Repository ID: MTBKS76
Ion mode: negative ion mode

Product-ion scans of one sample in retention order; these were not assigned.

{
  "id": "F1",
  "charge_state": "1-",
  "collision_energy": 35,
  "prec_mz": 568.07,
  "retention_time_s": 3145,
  "peaks": [[536.67,3],[524.45,2],[521.92,7],[506.31,10],[500.85,2],[498.95,4],[484.75,2],[348.92,4],[347.93,100],[304.18,16],[219.11,2],[207.07,21]]
}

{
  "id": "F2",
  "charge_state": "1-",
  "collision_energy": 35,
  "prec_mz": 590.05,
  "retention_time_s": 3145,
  "peaks": [[546.36,7],[542.83,18],[541.80,24],[532.93,21],[531.91,88],[531.03,6],[530.08,4],[522.64,81],[520.74,17],[519.95,10],[504.80,4],[464.92,10],[461.07,4],[452.43,7],[450.00,23],[448.82,70],[348.77,7],[347.94,7],[305.00,6],[304.09,100],[208.14,15],[207.02,62]]
}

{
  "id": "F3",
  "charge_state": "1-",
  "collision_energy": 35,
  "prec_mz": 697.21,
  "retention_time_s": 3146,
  "peaks": [[654.01,31],[653.03,30],[652.39,12],[650.69,45],[640.83,38],[638.65,14],[629.81,15],[619.84,14],[618.88,58],[601.20,15],[600.36,39],[599.31,100],[594.03,27],[593.05,68],[560.58,11],[537.99,43],[514.94,13],[494.06,14],[348.04,77],[347.36,16],[304.08,13],[207.01,13]]
}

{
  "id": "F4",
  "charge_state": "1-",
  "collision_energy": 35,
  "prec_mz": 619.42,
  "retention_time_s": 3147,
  "peaks": [[602.53,16],[601.04,50],[596.04,19],[581.24,17],[575.01,50],[573.90,100],[573.22,76],[571.78,29],[560.86,13],[552.75,55],[551.44,72],[550.49,60],[544.17,12],[538.41,16],[519.14,16],[483.78,25],[482.70,11],[462.66,12],[374.06,15],[355.66,16],[311.37,14],[281.08,12]]
}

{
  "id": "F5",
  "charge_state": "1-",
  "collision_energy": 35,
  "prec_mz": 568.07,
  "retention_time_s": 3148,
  "peaks": [[524.61,2],[522.69,3],[521.79,7],[510.79,2],[508.82,3],[506.28,7],[500.68,5],[498.74,3],[348.89,4],[347.93,100],[325.16,5],[304.06,21],[206.98,20]]
}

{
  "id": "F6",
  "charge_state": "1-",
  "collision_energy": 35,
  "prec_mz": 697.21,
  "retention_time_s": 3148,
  "peaks": [[653.93,21],[652.90,72],[651.04,20],[650.11,51],[646.92,15],[640.51,14],[638.70,24],[620.03,21],[618.87,58],[601.39,29],[600.30,15],[599.45,88],[593.82,15],[593.03,71],[581.90,14],[537.99,29],[534.57,14],[494.22,21],[347.90,100],[304.08,13],[286.86,14],[206.98,20]]
}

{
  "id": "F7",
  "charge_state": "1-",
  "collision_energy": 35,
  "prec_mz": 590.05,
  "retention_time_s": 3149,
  "peaks": [[571.24,5],[570.41,9],[543.83,24],[542.88,24],[541.96,14],[532.90,20],[531.93,66],[523.29,8],[522.64,51],[521.65,9],[520.65,17],[496.93,7],[490.88,5],[463.00,5],[449.89,24],[448.98,100],[433.04,7],[392.06,5],[349.10,5],[305.05,18],[304.02,98],[207.05,78]]
}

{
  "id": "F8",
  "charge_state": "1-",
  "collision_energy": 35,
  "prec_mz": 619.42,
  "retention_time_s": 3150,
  "peaks": [[609.55,13],[602.28,11],[601.10,11],[575.22,15],[573.66,100],[571.70,12],[558.61,12],[552.68,22],[551.77,31],[550.72,92],[545.22,32],[536.67,14],[534.82,10],[532.87,13],[483.76,21],[482.70,30],[475.01,11],[465.10,17],[463.05,11],[458.07,19],[438.08,14],[433.22,11]]
}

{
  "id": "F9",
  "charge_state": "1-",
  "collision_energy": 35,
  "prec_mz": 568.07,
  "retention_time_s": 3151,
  "peaks": [[549.18,3],[522.88,5],[521.76,3],[520.93,3],[509.00,2],[507.60,3],[506.33,10],[500.86,7],[498.86,5],[430.60,2],[348.77,2],[347.85,100],[326.19,2],[305.07,3],[304.14,13],[219.09,6],[207.03,15]]
}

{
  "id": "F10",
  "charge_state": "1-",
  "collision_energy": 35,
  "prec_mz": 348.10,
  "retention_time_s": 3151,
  "peaks": [[305.09,19],[304.05,94],[292.95,2],[292.04,3],[290.86,28],[207.94,12],[206.96,100]]
}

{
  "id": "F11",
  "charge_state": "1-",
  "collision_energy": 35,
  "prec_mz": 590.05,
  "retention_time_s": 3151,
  "peaks": [[571.15,4],[570.27,5],[546.29,6],[545.11,4],[544.11,13],[542.69,21],[533.03,23],[531.83,90],[522.72,72],[521.05,34],[519.46,7],[462.98,8],[449.87,12],[448.82,100],[390.87,5],[384.03,7],[348.99,5],[310.02,5],[305.12,24],[304.04,81],[267.93,5],[207.05,69]]
}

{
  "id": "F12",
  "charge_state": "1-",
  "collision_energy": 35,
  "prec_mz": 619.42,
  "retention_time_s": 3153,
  "peaks": [[600.01,12],[582.96,13],[574.75,28],[573.92,65],[572.63,74],[571.55,15],[560.66,27],[552.87,22],[551.66,55],[550.53,100],[540.76,26],[535.58,14],[534.94,33],[532.19,23],[530.21,15],[527.86,19],[506.15,15],[483.77,87],[481.88,18],[467.18,13],[374.01,15],[360.03,13]]
}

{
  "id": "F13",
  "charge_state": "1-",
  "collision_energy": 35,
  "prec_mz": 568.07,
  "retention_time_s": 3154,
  "peaks": [[522.86,4],[521.80,6],[520.89,2],[510.79,3],[508.53,4],[506.11,3],[500.79,7],[414.92,2],[348.80,4],[347.83,100],[304.06,11],[218.95,3],[207.07,15]]
}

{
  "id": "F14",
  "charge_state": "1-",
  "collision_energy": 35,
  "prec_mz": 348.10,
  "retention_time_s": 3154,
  "peaks": [[305.02,19],[304.03,100],[292.91,4],[290.94,26],[207.98,12],[206.95,100]]
}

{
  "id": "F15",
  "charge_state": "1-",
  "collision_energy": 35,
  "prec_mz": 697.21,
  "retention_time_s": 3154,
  "peaks": [[654.21,27],[652.92,40],[651.97,45],[651.25,16],[650.62,15],[649.97,23],[649.06,14],[640.70,56],[638.74,13],[629.67,26],[619.05,43],[601.20,28],[600.33,21],[599.43,61],[592.96,72],[560.59,16],[538.92,24],[538.06,40],[459.89,16],[347.83,100],[304.01,18],[207.08,32]]
}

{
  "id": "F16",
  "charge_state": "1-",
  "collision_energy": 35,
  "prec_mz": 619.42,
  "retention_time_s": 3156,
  "peaks": [[603.23,11],[588.75,12],[576.18,10],[574.49,10],[573.69,100],[571.86,16],[571.21,9],[563.03,12],[561.28,17],[558.86,9],[551.73,45],[550.50,28],[518.84,14],[503.31,13],[483.22,25],[482.54,10],[463.20,12],[458.97,12],[449.25,13],[371.15,12],[350.32,15],[301.08,10]]
}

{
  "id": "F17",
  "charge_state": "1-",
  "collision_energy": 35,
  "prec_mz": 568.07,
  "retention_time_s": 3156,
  "peaks": [[550.13,2],[522.88,4],[521.64,3],[520.87,4],[506.40,13],[500.81,9],[499.92,4],[498.49,2],[484.42,3],[482.82,4],[432.71,3],[416.12,2],[348.93,6],[347.93,100],[304.16,21],[207.05,19]]
}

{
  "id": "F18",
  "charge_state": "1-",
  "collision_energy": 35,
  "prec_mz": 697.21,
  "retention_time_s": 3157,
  "peaks": [[687.13,11],[653.08,70],[651.77,26],[650.26,42],[649.20,25],[640.71,37],[638.82,20],[628.42,13],[620.19,29],[618.92,49],[601.47,42],[600.36,14],[599.39,94],[594.07,26],[593.04,100],[566.97,12],[544.27,11],[537.93,41],[460.07,26],[347.87,51],[347.22,21],[207.05,21]]
}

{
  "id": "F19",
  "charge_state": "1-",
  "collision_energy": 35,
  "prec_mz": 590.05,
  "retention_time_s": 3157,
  "peaks": [[561.89,8],[559.98,7],[545.93,10],[544.09,24],[542.92,27],[541.94,38],[532.99,23],[531.87,79],[529.50,14],[522.95,64],[522.11,32],[520.67,8],[519.84,22],[506.75,8],[504.80,11],[497.79,7],[462.78,11],[449.99,22],[448.99,89],[417.49,9],[304.03,100],[207.03,76]]
}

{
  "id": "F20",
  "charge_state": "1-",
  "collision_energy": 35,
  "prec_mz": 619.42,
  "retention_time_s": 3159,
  "peaks": [[599.57,32],[586.48,15],[583.56,32],[576.96,12],[574.87,68],[573.74,100],[572.73,86],[571.86,52],[560.67,45],[555.05,15],[551.82,55],[550.83,95],[549.62,18],[547.43,18],[533.25,13],[525.64,16],[515.01,16],[489.05,12],[483.84,69],[462.66,24],[329.32,21],[204.07,16]]
}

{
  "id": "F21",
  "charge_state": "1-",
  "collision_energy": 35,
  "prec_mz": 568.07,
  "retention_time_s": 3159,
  "peaks": [[522.45,4],[521.62,6],[510.78,3],[508.71,4],[507.39,5],[506.24,8],[505.59,4],[501.05,4],[500.32,4],[498.97,3],[432.10,3],[347.93,100],[325.07,2],[303.93,11],[218.98,3],[206.96,21]]
}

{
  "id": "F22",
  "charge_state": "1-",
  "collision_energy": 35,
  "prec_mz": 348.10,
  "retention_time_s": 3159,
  "peaks": [[305.00,16],[303.98,100],[292.84,2],[291.90,3],[290.86,26],[208.02,12],[207.02,84]]
}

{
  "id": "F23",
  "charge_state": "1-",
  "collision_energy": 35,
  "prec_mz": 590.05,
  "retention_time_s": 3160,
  "peaks": [[572.08,10],[545.70,7],[545.02,17],[543.77,8],[542.89,17],[541.84,19],[532.89,15],[531.94,40],[522.66,69],[520.93,9],[520.08,10],[462.72,18],[452.49,10],[449.89,7],[448.88,100],[404.30,6],[366.86,7],[348.38,12],[305.13,17],[304.08,75],[208.08,15],[206.95,38]]
}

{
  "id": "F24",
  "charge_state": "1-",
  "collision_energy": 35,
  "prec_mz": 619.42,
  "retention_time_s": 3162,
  "peaks": [[601.21,25],[598.71,26],[576.24,44],[574.08,52],[573.38,100],[571.95,91],[552.61,62],[551.82,91],[550.77,65],[525.60,23],[483.96,28],[483.24,63],[465.12,44],[463.15,29],[461.35,46],[448.06,65],[438.08,25],[408.02,24],[354.08,38],[350.31,27],[323.03,37],[277.00,25]]
}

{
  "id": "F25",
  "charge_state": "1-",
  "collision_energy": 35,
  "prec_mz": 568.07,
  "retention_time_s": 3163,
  "peaks": [[521.73,10],[506.24,7],[505.52,4],[500.87,3],[499.65,4],[484.72,2],[484.02,2],[348.95,4],[347.86,100],[304.12,12],[218.76,5],[206.98,27]]
}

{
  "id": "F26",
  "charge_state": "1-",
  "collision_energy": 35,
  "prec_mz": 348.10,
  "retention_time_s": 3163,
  "peaks": [[305.08,20],[304.03,99],[291.89,3],[290.83,28],[207.97,12],[206.99,100]]
}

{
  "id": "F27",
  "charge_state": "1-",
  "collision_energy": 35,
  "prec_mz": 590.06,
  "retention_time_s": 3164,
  "peaks": [[545.85,5],[543.65,16],[542.76,21],[542.04,15],[532.87,14],[532.02,60],[525.87,4],[522.90,60],[521.93,12],[521.02,8],[520.15,19],[496.77,6],[487.28,8],[462.91,14],[454.58,5],[449.96,54],[448.93,100],[327.19,5],[305.14,26],[304.17,78],[208.07,6],[206.94,57]]
}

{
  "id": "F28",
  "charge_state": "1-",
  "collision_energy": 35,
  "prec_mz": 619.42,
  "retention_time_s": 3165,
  "peaks": [[601.93,13],[601.14,10],[596.38,7],[574.46,13],[573.61,100],[571.97,7],[552.71,13],[551.58,31],[550.90,29],[530.00,10],[514.90,8],[505.88,15],[490.69,7],[483.99,10],[483.26,8],[481.99,8],[474.96,7],[459.47,7],[435.31,6],[415.63,9],[270.27,7],[269.28,9]]
}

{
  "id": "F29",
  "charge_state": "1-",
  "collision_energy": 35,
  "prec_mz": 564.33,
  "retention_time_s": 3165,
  "peaks": [[517.53,2],[516.77,3],[505.20,23],[504.25,100]]
}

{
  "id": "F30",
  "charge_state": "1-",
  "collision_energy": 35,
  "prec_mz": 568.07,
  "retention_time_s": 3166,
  "peaks": [[522.09,5],[506.20,17],[500.70,9],[416.48,2],[347.84,100],[322.90,3],[304.12,25],[219.03,2],[207.08,22]]
}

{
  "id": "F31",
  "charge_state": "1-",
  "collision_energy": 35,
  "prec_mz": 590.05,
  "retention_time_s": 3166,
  "peaks": [[546.88,5],[545.99,13],[544.98,28],[543.93,17],[542.80,21],[541.93,18],[533.03,29],[532.06,90],[531.42,6],[522.85,100],[522.18,12],[520.92,14],[519.84,18],[462.78,19],[449.71,14],[448.76,77],[305.23,14],[304.11,99],[291.02,6],[280.93,5],[208.03,7],[207.02,78]]
}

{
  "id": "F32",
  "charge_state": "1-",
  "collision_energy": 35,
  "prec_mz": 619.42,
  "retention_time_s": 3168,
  "peaks": [[601.08,23],[600.23,21],[589.59,7],[574.53,11],[573.82,100],[572.63,64],[562.32,8],[556.13,13],[551.79,43],[550.90,45],[549.75,57],[529.13,11],[513.84,15],[485.18,8],[483.59,60],[482.11,26],[481.27,22],[435.03,9],[390.94,12],[347.68,8],[307.07,13],[219.86,6]]
}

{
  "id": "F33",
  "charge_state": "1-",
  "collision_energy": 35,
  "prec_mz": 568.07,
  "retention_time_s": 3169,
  "peaks": [[523.06,2],[521.90,3],[510.70,5],[506.35,15],[505.58,3],[500.43,3],[498.71,3],[416.02,3],[348.79,5],[347.80,100],[304.03,15],[218.78,4],[206.95,15]]
}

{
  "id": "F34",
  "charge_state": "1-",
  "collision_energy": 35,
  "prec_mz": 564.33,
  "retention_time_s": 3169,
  "peaks": [[505.25,25],[504.21,100],[496.71,2],[495.80,2],[494.72,3]]
}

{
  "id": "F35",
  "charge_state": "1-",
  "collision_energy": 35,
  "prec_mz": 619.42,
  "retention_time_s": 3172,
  "peaks": [[600.57,20],[573.80,100],[573.12,56],[572.47,36],[571.48,19],[558.23,7],[552.42,17],[550.76,29],[549.93,18],[534.57,10],[529.97,8],[529.28,10],[503.07,9],[483.99,23],[480.41,8],[465.22,16],[391.24,7],[388.04,10],[360.95,6],[342.28,7],[311.14,10],[220.87,11]]
}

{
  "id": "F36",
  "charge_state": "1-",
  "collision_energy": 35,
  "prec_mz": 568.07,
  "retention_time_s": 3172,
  "peaks": [[520.83,4],[508.96,4],[507.09,4],[506.24,13],[505.49,3],[500.89,4],[500.17,6],[498.85,3],[430.92,3],[415.40,2],[414.70,3],[395.98,2],[348.75,3],[347.89,100],[324.63,3],[304.05,18],[206.92,21]]
}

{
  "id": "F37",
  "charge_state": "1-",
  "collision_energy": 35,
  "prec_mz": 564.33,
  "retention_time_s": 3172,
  "peaks": [[505.19,25],[504.16,100],[496.91,2],[494.72,4]]
}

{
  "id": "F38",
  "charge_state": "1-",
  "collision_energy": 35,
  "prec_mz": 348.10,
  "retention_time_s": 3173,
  "peaks": [[306.04,2],[305.00,20],[304.02,96],[292.89,3],[290.89,25],[208.04,13],[206.98,100]]
}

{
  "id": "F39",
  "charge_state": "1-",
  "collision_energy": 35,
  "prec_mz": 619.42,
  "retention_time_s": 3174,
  "peaks": [[603.04,16],[602.29,15],[601.29,52],[600.34,13],[575.03,54],[574.02,46],[573.12,42],[572.33,39],[563.01,16],[552.67,37],[551.71,100],[550.89,42],[545.39,16],[534.71,12],[484.62,34],[483.80,69],[462.84,33],[407.09,23],[401.93,13],[374.78,12],[352.85,21],[348.13,33]]
}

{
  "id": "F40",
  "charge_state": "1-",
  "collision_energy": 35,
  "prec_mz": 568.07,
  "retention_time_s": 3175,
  "peaks": [[537.08,2],[536.29,2],[522.94,3],[521.84,7],[520.78,4],[510.89,3],[507.29,5],[506.26,15],[505.49,5],[500.82,4],[498.84,2],[432.68,2],[348.81,2],[347.78,100],[304.16,15],[218.98,3],[207.02,13]]
}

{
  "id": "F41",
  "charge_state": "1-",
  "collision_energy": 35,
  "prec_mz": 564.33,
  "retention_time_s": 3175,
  "peaks": [[505.21,31],[504.21,100],[494.85,3]]
}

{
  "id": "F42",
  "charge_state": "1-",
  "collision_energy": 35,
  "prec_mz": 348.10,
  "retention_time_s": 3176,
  "peaks": [[305.12,20],[304.00,96],[292.93,2],[291.92,2],[290.85,29],[208.01,12],[206.96,100]]
}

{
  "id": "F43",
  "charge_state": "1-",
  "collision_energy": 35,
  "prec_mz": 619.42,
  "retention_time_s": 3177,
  "peaks": [[604.95,34],[602.31,21],[601.36,36],[599.71,38],[588.78,31],[576.61,86],[573.71,45],[572.88,75],[571.52,73],[562.42,36],[551.72,100],[550.32,83],[549.60,40],[506.08,29],[489.84,22],[483.19,51],[464.82,27],[415.80,25],[405.90,25],[384.27,37],[353.10,22],[218.93,31]]
}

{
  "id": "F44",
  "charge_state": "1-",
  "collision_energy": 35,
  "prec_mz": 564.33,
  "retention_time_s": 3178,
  "peaks": [[505.18,26],[504.14,100]]
}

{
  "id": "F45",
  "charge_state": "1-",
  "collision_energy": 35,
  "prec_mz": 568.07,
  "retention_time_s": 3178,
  "peaks": [[550.93,5],[522.95,3],[521.55,10],[511.04,5],[508.35,3],[507.37,4],[506.34,27],[505.30,2],[500.79,6],[499.83,5],[498.63,8],[431.95,2],[348.73,7],[347.81,100],[346.19,3],[304.20,16],[286.89,3],[219.00,3],[206.94,27]]
}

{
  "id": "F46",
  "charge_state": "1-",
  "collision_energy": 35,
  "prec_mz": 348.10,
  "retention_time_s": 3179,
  "peaks": [[304.99,18],[304.01,100],[292.90,3],[291.84,3],[290.82,26],[208.00,14],[207.00,99]]
}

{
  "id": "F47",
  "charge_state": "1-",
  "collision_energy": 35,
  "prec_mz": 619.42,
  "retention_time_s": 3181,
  "peaks": [[611.11,13],[601.05,23],[600.40,23],[576.34,22],[574.98,23],[574.15,100],[572.90,15],[572.09,43],[561.51,18],[560.71,25],[552.70,29],[551.34,16],[550.71,17],[549.96,36],[540.42,15],[528.53,38],[518.96,20],[483.78,25],[482.63,31],[462.79,21],[398.59,13],[271.35,16]]
}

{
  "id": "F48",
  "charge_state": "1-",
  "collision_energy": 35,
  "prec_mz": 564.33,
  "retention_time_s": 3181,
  "peaks": [[505.15,27],[504.20,100]]
}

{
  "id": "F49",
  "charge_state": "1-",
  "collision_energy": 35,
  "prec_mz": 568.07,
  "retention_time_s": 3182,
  "peaks": [[521.63,5],[520.53,3],[510.95,4],[509.17,3],[507.26,6],[506.25,13],[504.58,2],[484.36,2],[430.90,3],[348.69,4],[347.83,100],[304.08,11],[219.05,4],[207.02,13]]
}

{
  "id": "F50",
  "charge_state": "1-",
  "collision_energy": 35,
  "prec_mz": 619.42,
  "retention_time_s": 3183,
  "peaks": [[600.19,60],[599.45,40],[575.52,18],[574.58,29],[573.77,100],[572.71,66],[571.65,58],[562.96,19],[557.85,21],[552.11,18],[551.41,76],[530.12,22],[503.51,20],[484.72,41],[483.76,35],[482.01,59],[474.18,30],[465.04,47],[447.11,25],[406.03,19],[398.74,19],[379.13,52]]
}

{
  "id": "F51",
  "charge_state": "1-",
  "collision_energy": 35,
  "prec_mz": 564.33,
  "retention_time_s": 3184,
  "peaks": [[505.25,30],[504.20,100]]
}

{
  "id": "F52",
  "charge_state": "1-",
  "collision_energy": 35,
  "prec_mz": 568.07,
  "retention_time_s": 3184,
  "peaks": [[521.46,6],[520.62,6],[508.67,5],[506.16,26],[505.18,3],[504.27,4],[500.75,3],[498.53,4],[484.59,2],[432.75,3],[348.74,7],[347.85,100],[303.92,19],[218.78,7],[207.06,21]]
}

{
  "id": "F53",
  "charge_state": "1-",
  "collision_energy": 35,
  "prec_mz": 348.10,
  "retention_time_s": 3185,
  "peaks": [[305.02,18],[304.00,100],[291.87,3],[290.87,26],[208.02,11],[207.01,89]]
}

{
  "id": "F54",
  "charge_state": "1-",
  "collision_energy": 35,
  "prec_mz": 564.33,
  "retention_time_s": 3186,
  "peaks": [[505.28,28],[504.18,100]]
}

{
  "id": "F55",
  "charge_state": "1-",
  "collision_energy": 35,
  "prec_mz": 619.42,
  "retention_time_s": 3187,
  "peaks": [[601.10,41],[584.33,17],[574.58,15],[573.85,100],[572.95,89],[571.77,19],[562.77,19],[552.95,17],[551.96,54],[550.92,48],[550.31,26],[536.54,13],[514.72,16],[492.40,27],[489.04,26],[485.08,21],[483.49,60],[481.74,15],[409.01,21],[354.83,17],[297.19,20],[203.23,13]]
}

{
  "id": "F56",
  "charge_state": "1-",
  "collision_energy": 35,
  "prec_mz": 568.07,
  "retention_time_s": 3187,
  "peaks": [[551.31,5],[523.46,3],[521.82,3],[509.92,3],[507.18,10],[506.15,22],[505.40,4],[500.52,5],[498.58,3],[482.87,4],[432.75,2],[347.86,100],[304.09,22],[218.91,5],[207.17,21]]
}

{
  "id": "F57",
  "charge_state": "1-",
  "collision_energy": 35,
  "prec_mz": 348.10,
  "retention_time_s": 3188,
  "peaks": [[304.98,19],[304.00,100],[292.90,3],[290.82,27],[208.01,13],[207.01,93]]
}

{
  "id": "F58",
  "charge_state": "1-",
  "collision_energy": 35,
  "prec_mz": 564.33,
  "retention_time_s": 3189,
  "peaks": [[505.22,22],[504.20,100]]
}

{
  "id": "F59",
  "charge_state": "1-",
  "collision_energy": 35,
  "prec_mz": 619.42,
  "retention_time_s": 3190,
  "peaks": [[601.07,28],[599.82,22],[583.48,17],[576.05,30],[573.73,100],[572.68,25],[571.56,10],[552.56,75],[551.80,53],[550.81,58],[527.86,12],[483.66,6],[466.86,7],[465.08,36],[463.48,14],[421.27,5],[398.12,8],[378.04,7],[367.45,9],[353.02,13],[303.94,10],[273.17,9]]
}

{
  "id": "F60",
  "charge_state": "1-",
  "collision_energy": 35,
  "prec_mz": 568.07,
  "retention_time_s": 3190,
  "peaks": [[550.48,2],[522.04,6],[520.95,6],[507.08,3],[506.20,21],[505.19,4],[504.21,2],[500.66,7],[499.59,3],[498.95,3],[461.11,2],[348.90,5],[347.81,100],[324.93,4],[304.02,20],[218.89,2],[207.08,24]]
}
